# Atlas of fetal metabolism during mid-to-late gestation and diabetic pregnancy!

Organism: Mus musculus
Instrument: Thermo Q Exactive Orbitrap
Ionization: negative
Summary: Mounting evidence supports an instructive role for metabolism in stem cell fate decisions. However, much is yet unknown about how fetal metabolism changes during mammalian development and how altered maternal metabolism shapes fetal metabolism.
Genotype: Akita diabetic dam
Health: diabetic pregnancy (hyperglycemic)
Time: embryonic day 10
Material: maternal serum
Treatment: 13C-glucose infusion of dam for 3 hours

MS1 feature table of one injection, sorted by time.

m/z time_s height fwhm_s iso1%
738.7523 994 3.7e5 27 -
166.9317 994 2.7e5 23 -
200.9558 994 2.7e5 36 -
162.9353 994 2.4e5 20 -
188.9262 994 2.3e5 29 -
122.9741 994 2.2e5 23 -
802.7364 994 2.1e5 27 -
560.3132 994 2.1e5 20 -
162.9035 994 2.1e5 23 -
294.9606 994 2.1e5 26 -
162.9512 994 1.8e5 23 -
206.8698 994 1.8e5 26 -
897.7005 994 1.7e5 23 -
184.9388 994 1.7e5 33 -
100.9898 994 1.6e5 26 -
184.9001 994 1.6e5 30 -
122.9588 994 1.6e5 30 -
877.7031 994 1.3e5 27 -
983.6665 994 1.3e5 23 -
372.8913 994 1.3e5 26 -
732.0897 994 1.2e5 20 -
315.4003 994 1.2e5 19 -
91.6368 994 1.1e5 17 -
438.8630 994 1.0e5 26 -
537.8295 994 1.0e5 14 -
99.0410 994 9.8e4 39 -
860.0417 994 9.5e4 23 -
813.7281 994 7.8e4 30 -
199.1688 994 6.0e4 52 -
652.7857 998 4.6e5 19 -
908.7025 998 4.0e5 16 -
147.9611 998 4.0e5 30 -
526.8246 998 3.9e5 19 -
601.8028 998 3.6e5 13 -
359.8899 998 3.5e5 23 -
389.8759 998 3.4e5 19 -
771.7392 998 3.2e5 27 -
270.9413 998 3.2e5 23 -
123.9998 998 3.2e5 33 -
303.9082 998 2.9e5 23 -
462.8658 998 2.6e5 19 -
190.9534 998 2.4e5 26 -
164.9764 998 2.3e5 33 -
449.8583 998 2.1e5 19 -
696.7738 998 2.0e5 20 -
270.9777 998 2.0e5 23 -
760.7474 998 2.0e5 27 -
758.7493 998 1.9e5 16 -
383.8872 998 1.9e5 23 -
296.9178 998 1.7e5 16 -
150.9608 998 1.6e5 30 -
202.9511 998 1.5e5 26 -
621.8118 998 1.4e5 20 -
844.7190 998 1.4e5 30 -
683.4354 998 1.3e5 23 -
416.8973 998 1.3e5 19 -
73.7257 998 1.1e5 19 -
332.8992 998 1.1e5 30 -
205.0055 998 1.1e5 23 -
686.2730 998 1.0e5 20 -
643.7937 998 1.0e5 23 -
144.9925 998 9.5e4 20 -
719.2593 998 9.5e4 20 142
290.9311 998 9.4e4 19 -
666.2763 998 9.1e4 27 -
83.7239 998 9.0e4 19 -
420.8618 998 8.8e4 20 -
180.9246 998 8.5e4 23 -
100.2170 998 7.8e4 16 -
143.9898 998 7.6e4 26 -
454.3494 998 7.3e4 17 -
158.9870 998 7.2e4 20 -
352.8921 998 7.2e4 23 -
115.0008 998 7.1e4 70 -
228.8390 1001 4.8e5 23 -
590.8115 1001 4.7e5 16 -
189.0079 1001 4.7e5 23 -
229.0241 1001 4.1e5 30 -
101.0114 1001 3.8e5 36 -
294.8848 1001 3.4e5 23 -
204.9690 1001 3.2e5 26 -
100.9804 1001 2.9e5 29 -
166.9790 1001 2.9e5 23 -
122.9758 1001 2.7e5 23 -
294.7700 1001 2.6e5 26 -
182.9870 1001 2.5e5 36 -
256.9255 1001 2.5e5 23 -
334.8738 1001 2.5e5 23 -
162.9808 1001 2.5e5 26 -
122.9566 1001 2.4e5 23 -
188.9573 1001 2.4e5 26 -
166.9485 1001 2.3e5 30 -
188.9726 1001 2.3e5 26 -
122.9719 1001 2.3e5 26 -
166.8992 1001 2.2e5 26 -
188.9492 1001 2.2e5 26 -
399.8818 1001 2.1e5 23 -
81.9894 1001 2.1e5 26 -
334.7343 1001 1.9e5 23 -
266.9279 1001 1.9e5 33 -
140.9321 1001 1.9e5 30 -
295.0395 1001 1.9e5 16 -
400.6557 1001 1.7e5 19 -
188.9011 1001 1.7e5 26 -
335.0609 1001 1.7e5 23 -
362.8895 1001 1.7e5 16 -
183.0234 1001 1.6e5 33 -
168.9714 1001 1.6e5 30 -
163.9925 1001 1.6e5 23 -
376.9047 1001 1.5e5 19 -
167.0138 1001 1.5e5 26 -
100.9771 1001 1.4e5 29 -
100.9914 1001 1.4e5 32 -
401.0831 1001 1.3e5 19 -
207.0294 1001 1.3e5 23 -
431.8662 1001 1.2e5 16 -
205.9646 1001 1.2e5 19 -
100.9698 1001 1.2e5 36 -
568.8298 1001 1.2e5 13 -
143.0309 1001 1.2e5 33 -
489.8513 1001 1.1e5 16 -
185.0333 1001 1.1e5 29 -
465.8537 1001 9.9e4 13 -
746.7475 1001 9.5e4 33 -
312.9742 1001 8.7e4 19 -
402.8823 1001 8.7e4 16 -
115.0384 1001 6.3e4 423 -
313.0618 1001 5.1e4 19 -
567.7986 1004 4.0e5 13 -
122.9620 1004 4.0e5 26 -
228.9649 1004 3.8e5 26 -
100.9873 1004 3.6e5 36 -
228.9560 1004 3.5e5 23 -
620.7814 1004 3.4e5 13 -
100.9937 1004 3.3e5 32 -
946.6588 1004 3.3e5 13 -
294.8480 1004 3.3e5 26 -
673.7620 1004 3.1e5 13 -
409.3546 1004 2.8e5 13 -
188.9223 1004 2.7e5 26 -
250.9385 1004 2.4e5 26 -
693.7578 1004 2.3e5 13 -
640.7762 1004 2.3e5 13 -
334.8288 1004 2.2e5 26 -
400.7795 1004 1.9e5 23 -
294.9521 1004 1.8e5 19 -
140.9579 1004 1.8e5 36 -
131.9662 1004 1.7e5 26 -
726.7439 1004 1.4e5 19 -
165.0129 1004 1.0e5 23 -
139.9924 1004 9.5e4 16 -
140.9930 1004 8.7e4 26 -
144.9276 1004 8.7e4 30 -
206.0454 1004 7.0e4 33 -
302.8893 1007 4.4e5 13 -
461.8347 1007 2.8e5 13 -
356.3731 1007 2.5e5 13 -
668.7594 1007 2.4e5 13 -
606.7860 1007 2.2e5 13 -
166.9333 1007 2.2e5 29 -
166.9809 1007 2.0e5 30 -
376.3692 1007 1.9e5 13 -
162.9369 1007 1.6e5 23 -
206.9828 1007 1.2e5 26 -
84.9891 1007 1.0e5 30 -
456.8563 1010 4.8e5 16 -
359.8687 1010 3.9e5 19 -
100.9966 1010 3.6e5 13 -
100.9878 1010 3.0e5 36 -
204.9910 1010 2.3e5 23 -
269.8998 1010 2.2e5 19 -
458.8302 1010 2.1e5 13 -
204.9005 1010 2.1e5 13 -
465.8323 1010 1.8e5 13 -
309.8923 1010 1.7e5 16 -
138.9823 1010 1.7e5 23 -
183.0276 1010 8.5e4 101 -
144.9547 1010 8.4e4 49 -
160.9630 1010 7.1e4 29 -
253.9048 1013 4.2e5 19 -
472.8311 1013 3.9e5 16 -
638.7338 1013 2.9e5 13 -
474.8039 1013 2.7e5 13 -
375.8427 1013 2.6e5 13 -
181.9457 1013 1.7e5 26 -
182.9549 1013 1.3e5 36 -
488.8057 1017 4.5e5 16 -
244.9301 1017 4.4e5 23 -
204.9450 1017 3.7e5 16 -
138.9215 1017 3.6e5 26 -
366.8672 1017 3.2e5 20 -
676.6893 1017 2.9e5 13 -
204.8337 1017 2.8e5 16 -
550.7416 1017 2.7e5 13 -
138.8962 1017 2.7e5 23 -
309.8710 1017 2.6e5 13 -
490.7782 1017 2.6e5 13 -
428.8034 1017 2.5e5 13 -
510.7872 1017 2.4e5 13 -
572.7231 1017 2.2e5 13 -
